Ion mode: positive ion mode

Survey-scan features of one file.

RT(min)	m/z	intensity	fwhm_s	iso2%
1.00	454.215	5.4e3	3	-
1.00	327.055	3.9e3	5	-
1.00	432.235	2.5e4	2	-
1.00	347.149	2.2e4	3	5
1.00	470.184	1.5e4	2	-
1.00	399.112	1.3e4	3	-
1.00	200.077	1.0e4	4	-
1.00	364.139	8.8e3	3	-
1.00	360.180	6.6e3	4	-
1.00	385.096	6.3e3	1	-
1.00	318.017	4.8e3	5	-
1.00	488.191	4.6e3	2	-
1.00	323.124	4.4e3	3	-
1.00	292.083	4.3e3	4	-
1.00	229.087	4.3e3	3	-
1.00	317.115	4.1e3	3	-
1.00	331.170	4.0e3	3	22
1.00	416.259	3.7e3	3	-
1.01	319.155	1.9e4	3	-
1.01	234.065	1.2e4	4	-
1.01	300.008	8.9e3	4	-
1.01	217.056	6.2e3	2	-
1.01	286.030	5.2e3	3	-
1.01	462.199	3.8e3	3	-
1.01	421.091	3.7e3	2	-
1.01	341.137	3.7e3	2	-
1.02	77.038	2.0e4	1	-
1.02	198.941	1.9e4	2	-
1.02	318.878	1.3e4	2	-
1.02	428.000	4.6e3	3	-
1.02	199.187	4.6e3	6	-
1.02	201.078	3.9e3	2	-
1.05	267.056	6.2e3	6	-
1.05	239.966	3.6e3	3	-
1.07	255.010	3.5e3	3	-
1.08	272.933	4.7e3	3	-
1.08	127.049	1.1e4	3	-
1.08	104.106	4.7e3	17	-
1.08	130.016	3.7e3	4	-
1.09	211.001	4.1e3	3	-
1.09	255.006	4.0e3	6	-
1.09	185.023	5.5e3	8	-
1.10	257.979	6.6e3	4	-
1.10	189.008	4.5e3	3	-
1.11	147.038	3.7e3	3	-
1.12	273.955	1.5e4	7	-
1.12	302.109	5.9e3	4	-
1.13	218.974	4.8e3	6	-
1.14	255.010	4.0e3	3	-
1.16	231.907	6.5e3	7	-
1.16	176.555	4.8e3	10	-
1.18	218.977	4.9e3	9	-
1.19	280.092	1.7e4	4	-
1.19	273.955	1.3e4	4	-
1.19	296.064	4.9e3	6	-
1.19	257.975	6.8e3	6	-
1.20	112.006	5.5e3	71	-
1.21	272.933	5.8e3	14	-
1.22	136.927	3.8e3	3	-
1.22	274.965	3.6e3	3	-
1.23	218.151	1.3e4	12	-
1.24	273.951	1.3e4	4	-
1.24	158.961	8.7e3	26	-
1.24	241.979	4.0e3	3	-
1.24	279.910	3.7e3	3	-
1.24	236.995	5.0e3	5	-
1.25	290.085	4.8e3	5	-
1.25	146.975	3.5e3	4	-
1.25	136.061	8.5e3	5	-
1.25	162.007	4.7e3	18	-
1.26	268.103	1.7e4	4	-
1.28	325.916	3.8e3	21	-
1.28	218.974	5.1e3	4	-
1.29	348.069	7.6e3	6	-
1.30	145.003	4.2e3	6	-
1.31	218.148	1.5e4	7	-
1.31	126.991	4.5e3	10	-
1.31	241.979	4.3e3	3	-
1.33	236.999	4.8e3	4	-
1.33	231.907	6.4e3	8	-
1.34	176.553	5.0e3	13	-
1.35	220.166	3.9e3	27	-
1.35	185.114	6.5e3	18	-
1.35	236.995	5.0e3	7	-
1.37	279.910	4.0e3	15	-
1.37	274.965	3.5e3	3	-
1.37	255.942	9.5e3	8	-
1.38	220.023	6.8e3	23	-
1.38	231.904	5.5e3	2	-
1.38	255.006	4.0e3	9	-
1.39	239.966	4.4e3	20	-
1.39	289.927	4.6e3	43	-
1.39	145.000	4.1e3	10	-
1.40	137.970	3.6e3	23	-
1.40	167.552	3.6e3	4	-
1.40	241.979	4.4e3	4	-
1.41	186.049	5.4e3	5	-
1.41	159.969	1.2e4	76	-
1.41	257.975	7.5e3	12	-
1.42	255.945	9.6e3	3	-
1.42	111.010	5.2e3	75	-
1.45	257.979	7.7e3	2	-
1.46	307.907	4.0e3	45	-
1.46	306.080	1.8e4	6	-
1.47	308.046	8.1e3	7	-
1.47	309.043	5.7e3	7	-
1.47	284.099	9.9e3	5	-
1.47	322.054	8.0e3	6	-
1.48	559.149	1.4e4	4	-
1.48	220.999	9.0e3	6	-
1.48	229.152	5.4e3	6	-
1.49	353.039	1.3e4	6	-
1.49	159.027	1.2e4	6	-
1.49	371.048	4.8e3	6	-
1.49	119.034	4.0e3	6	-
1.50	236.999	5.1e3	17	-
1.50	145.003	4.1e3	5	-
1.50	132.902	3.7e3	181	-
1.52	140.999	2.5e4	5	-
1.52	198.939	2.0e4	2	-
1.52	280.099	1.5e4	2	-
1.52	318.879	1.4e4	2	-
1.52	188.919	1.3e4	1	-
1.52	350.835	1.1e4	2	-
1.52	100.110	1.1e4	1	-
1.52	151.034	9.7e3	53	-
1.52	491.828	8.2e3	2	-
1.52	317.051	3.7e3	16	-
1.53	273.955	1.4e4	19	-
1.53	272.933	5.5e3	7	-
1.53	218.974	5.0e3	13	-
1.54	255.942	9.0e3	6	-
1.54	325.921	3.7e3	3	-
1.55	145.000	4.0e3	6	-
1.56	257.975	7.3e3	3	-
1.56	231.904	5.9e3	4	-
1.56	176.554	4.6e3	17	-
1.56	146.975	3.8e3	15	-
1.57	145.005	4.0e3	3	-
1.58	137.969	4.0e3	21	-
1.59	185.114	7.6e3	9	-
1.59	216.086	3.6e3	4	-
1.59	231.907	6.4e3	8	-
1.59	208.943	4.7e3	60	-
1.59	274.965	3.9e3	6	-
1.60	325.915	3.9e3	16	-
1.61	236.995	4.5e3	3	-
1.61	272.936	5.0e3	3	-
1.63	118.122	8.5e3	36	-
1.64	273.955	1.4e4	5	-
1.66	235.049	4.2e3	5	-
1.67	273.951	1.4e4	3	-
1.67	235.046	4.4e3	4	-
1.68	218.974	5.2e3	8	-
1.68	239.966	4.5e3	16	-
1.68	241.976	4.4e3	4	-
1.68	145.001	4.2e3	6	-
1.69	357.077	4.4e3	40	-
1.70	274.965	4.1e3	12	-
1.71	128.019	2.6e4	72	-
1.71	185.559	4.1e3	51	-
1.72	220.023	8.3e3	25	-
1.72	187.055	6.7e3	51	-
1.72	162.006	5.5e3	35	-
1.72	145.000	4.4e3	6	-
1.73	290.945	1.0e4	43	-
1.73	79.018	9.2e3	52	-
1.73	257.975	8.0e3	17	-
1.74	273.955	1.5e4	9	-
1.74	357.077	4.0e3	11	-
1.75	203.033	1.1e4	51	-
1.75	118.121	1.2e4	15	-
1.75	130.015	4.6e3	15	-
1.76	160.986	1.8e4	52	-
1.76	291.050	1.3e4	4	-
1.76	218.974	4.9e3	9	-
1.77	134.116	1.5e4	9	-
1.77	262.163	3.8e3	4	-
1.77	289.927	3.6e3	8	-
1.77	293.074	2.6e4	3	-
1.77	275.073	1.8e4	4	-
1.77	243.072	5.4e3	4	-
1.77	262.166	4.4e3	3	-
1.78	137.045	2.3e4	3	-
1.78	123.053	1.2e4	3	-
1.78	159.026	8.1e3	2	-
1.78	343.044	3.8e3	2	-
1.78	281.072	3.8e3	3	-
1.79	231.907	5.7e3	4	-
1.80	137.107	2.4e4	2	-
1.80	145.004	4.0e3	5	-
1.80	239.962	4.4e3	4	-
1.81	290.945	9.1e3	6	-
1.81	255.942	1.0e4	13	-
1.81	185.022	8.2e3	14	-
1.82	294.043	8.8e3	2	-
1.82	112.050	6.9e3	2	-
1.82	231.907	5.6e3	5	-
1.83	231.904	5.4e3	3	-
1.83	126.990	5.0e3	32	-
1.83	209.091	5.2e3	3	-
1.83	246.206	5.0e3	4	-
1.84	167.012	1.1e4	52	-
1.84	192.065	1.0e4	3	-
1.84	146.059	5.7e3	3	-
1.85	202.013	5.4e3	49	-
1.85	101.949	4.5e3	60	-
1.86	239.966	4.8e3	3	-
1.86	272.933	5.8e3	6	-
1.87	630.080	1.4e4	3	-
1.87	355.040	1.3e4	2	-
1.87	334.519	6.9e3	2	-
1.87	272.936	4.7e3	2	-
1.87	268.103	3.5e3	3	-
1.87	346.034	1.6e4	2	-
1.87	630.085	1.3e4	3	-
1.87	542.068	1.1e4	2	-
1.87	653.106	7.0e3	3	-
1.87	247.167	6.0e3	4	-
1.87	668.028	5.8e3	2	-
1.87	255.010	4.1e3	4	-
1.87	397.013	3.6e3	3	-
1.88	112.050	1.5e4	2	-
1.88	653.112	5.8e3	3	-
1.88	124.086	5.6e3	5	-
1.88	556.005	5.1e3	2	-
1.88	264.075	4.1e3	3	-
1.88	152.056	2.6e4	2	-
1.88	354.031	1.7e4	2	-
1.88	285.083	7.8e3	2	-
1.88	387.046	5.1e3	2	-
1.88	518.053	3.9e3	2	-
1.89	669.102	1.2e4	2	-
1.89	479.580	9.3e3	2	-
1.89	323.039	6.9e3	2	-
1.89	498.551	5.2e3	2	-
1.89	310.174	4.5e3	7	-
1.90	119.071	2.4e4	3	-
1.90	131.049	2.1e4	2	-
1.90	391.095	9.1e3	2	-
1.90	279.092	8.4e3	52	-
1.90	388.083	5.9e3	2	-
1.90	654.096	5.4e3	3	-
1.90	535.195	3.6e3	2	-
1.91	572.138	1.9e4	2	-
1.91	120.879	1.9e4	1	-
1.91	93.069	1.9e4	3	-
1.91	77.038	1.7e4	2	-
1.91	204.032	1.5e4	3	-
1.91	333.990	1.5e4	3	-
1.91	302.000	1.4e4	3	-
1.91	188.065	1.3e4	3	-
1.91	453.063	9.1e3	2	-
1.91	247.128	8.9e3	2	-
1.91	117.056	8.5e3	3	-
1.91	245.058	7.6e3	3	-
1.91	286.574	6.7e3	2	-
1.91	210.051	5.4e3	3	-
1.91	166.319	5.2e3	2	-
1.91	467.077	5.0e3	2	-
1.91	107.048	4.8e3	3	-
1.91	272.021	4.7e3	3	-
1.91	352.001	4.3e3	2	-
1.91	222.043	3.7e3	2	-
1.91	556.166	3.5e3	2	-
1.91	267.029	1.8e4	3	-
1.91	234.062	1.0e4	3	-
1.92	281.075	6.7e3	2	-
1.92	550.115	6.4e3	2	-
1.92	294.532	4.2e3	2	-
1.92	439.599	4.0e3	2	-
1.92	491.585	3.8e3	2	-
1.92	476.038	4.4e3	1	-
1.93	573.141	7.4e3	3	-
1.93	314.046	5.1e3	2	-
1.93	367.149	1.5e4	2	-
1.93	306.049	8.7e3	2	-
1.93	329.207	3.8e3	2	-
1.94	337.072	1.0e4	2	-
1.94	338.071	5.5e3	2	-
1.95	401.215	5.0e3	3	-
1.96	209.127	3.8e3	2	-
1.96	240.102	1.8e4	2	-
1.96	195.960	4.0e3	15	-
1.96	116.051	4.0e3	10	-
1.97	250.093	1.9e4	2	-
1.97	263.593	1.5e4	3	-
1.97	136.061	9.3e3	4	-
1.97	342.164	5.7e3	2	-
1.97	574.127	1.2e4	2	-
1.97	306.542	6.6e3	2	-
1.98	321.058	1.5e4	1	-
1.98	590.124	3.7e3	2	-
1.98	282.119	1.3e4	2	-
1.98	134.117	6.8e3	130	-
1.99	137.045	1.0e4	2	-
2.00	298.115	2.2e4	1	-
2.00	149.045	5.7e3	2	-
2.01	364.875	4.5e3	2	-
2.01	145.003	3.6e3	9	-
2.01	236.995	5.2e3	3	-
2.02	198.940	2.0e4	1	-
2.02	318.877	1.4e4	2	-
2.02	188.918	1.4e4	1	-
2.02	88.021	1.4e4	1	-
2.02	273.955	1.2e4	6	-
2.02	100.111	1.1e4	1	-
2.02	280.097	1.0e4	1	-
2.02	77.037	1.0e4	1	-
2.02	216.951	4.6e3	2	-
2.02	122.095	3.5e3	1	-
2.02	290.944	9.1e3	21	-
2.02	182.985	4.1e3	33	-
2.02	241.976	3.9e3	2	-
2.02	173.928	3.7e3	34	-
2.03	255.942	1.5e4	7	-
2.03	118.121	7.9e3	22	-
2.03	153.039	4.7e3	2	-
2.03	112.006	3.7e3	118	-
2.04	194.102	2.4e4	2	-
2.04	427.225	8.2e3	2	-
2.04	308.084	7.4e3	2	-
2.04	298.040	8.8e3	14	-
2.04	333.121	5.5e3	2	-
2.04	348.102	4.7e3	2	-
2.05	185.022	9.2e3	52	-
2.05	255.598	4.8e3	2	-
2.06	472.240	1.9e4	3	-
2.06	273.058	1.1e4	2	-
2.06	247.128	7.8e3	2	-
2.06	137.045	7.4e3	2	-
2.06	311.123	8.2e3	2	-
2.06	176.554	5.1e3	103	-
2.07	273.951	1.1e4	3	-
2.07	154.990	6.9e3	148	-
2.07	332.118	4.4e3	1	-
2.07	255.945	1.3e4	2	-
2.07	218.148	7.9e3	3	-
2.07	202.013	6.2e3	11	-
2.07	218.974	5.6e3	9	-
2.07	255.010	3.8e3	23	-
2.07	241.979	3.7e3	3	-
2.07	295.128	3.7e3	2	-
2.08	303.093	4.7e3	2	-
2.10	172.307	9.9e3	2	-
2.10	239.082	1.1e4	2	-
2.11	261.064	9.8e3	2	-
2.11	233.077	9.0e3	2	-
2.11	129.535	7.4e3	2	-
2.11	138.541	7.3e3	2	-
2.11	299.089	6.3e3	2	-
2.11	258.064	2.0e4	2	-
2.11	195.121	1.4e4	2	-
2.11	217.369	8.4e3	1	-
2.11	150.049	6.8e3	2	-
2.11	117.039	4.9e3	2	-
2.11	317.100	4.0e3	2	-
2.12	236.999	5.2e3	7	-
2.12	274.965	3.6e3	2	-
2.13	312.129	2.0e4	2	-
2.13	152.070	6.2e3	2	-
2.15	273.955	1.0e4	12	-
2.15	257.975	7.6e3	12	-
2.15	241.976	3.6e3	6	-
2.15	247.128	2.4e4	2	-
2.15	388.093	8.9e3	2	-
2.15	201.122	5.3e3	2	-
2.16	147.035	4.0e3	27	-
2.17	128.019	1.7e4	110	-
2.17	273.951	1.1e4	6	-
2.17	209.131	6.2e3	2	-
2.17	220.023	3.8e3	8	-
2.19	218.151	9.0e3	7	-
2.20	126.990	6.1e3	33	-
2.20	309.119	4.2e3	3	-
2.21	202.013	6.2e3	100	-
2.22	446.259	6.3e3	2	-
2.22	334.160	4.3e3	2	-
2.22	593.328	4.3e3	2	-
2.22	417.246	4.1e3	2	-
2.23	365.213	2.2e4	2	-
2.23	517.259	4.1e3	3	-
2.23	472.759	3.9e3	2	-
2.23	236.995	5.4e3	3	-
2.23	241.979	3.6e3	3	-
2.24	218.148	9.1e3	2	-
2.24	485.361	8.2e3	3	-
2.24	236.999	6.1e3	4	-
2.24	243.181	5.0e3	2	-
2.25	89.507	4.1e3	120	-
2.25	206.047	3.8e3	2	-
2.25	195.963	3.6e3	13	-
2.26	391.229	1.6e4	2	-
2.26	304.155	1.5e4	2	-
2.26	239.966	8.5e3	28	-
2.26	286.144	6.3e3	2	-
2.26	70.012	6.2e3	111	-
2.26	326.136	5.4e3	2	-
2.26	316.049	4.5e3	2	-
2.27	296.136	1.9e4	2	-
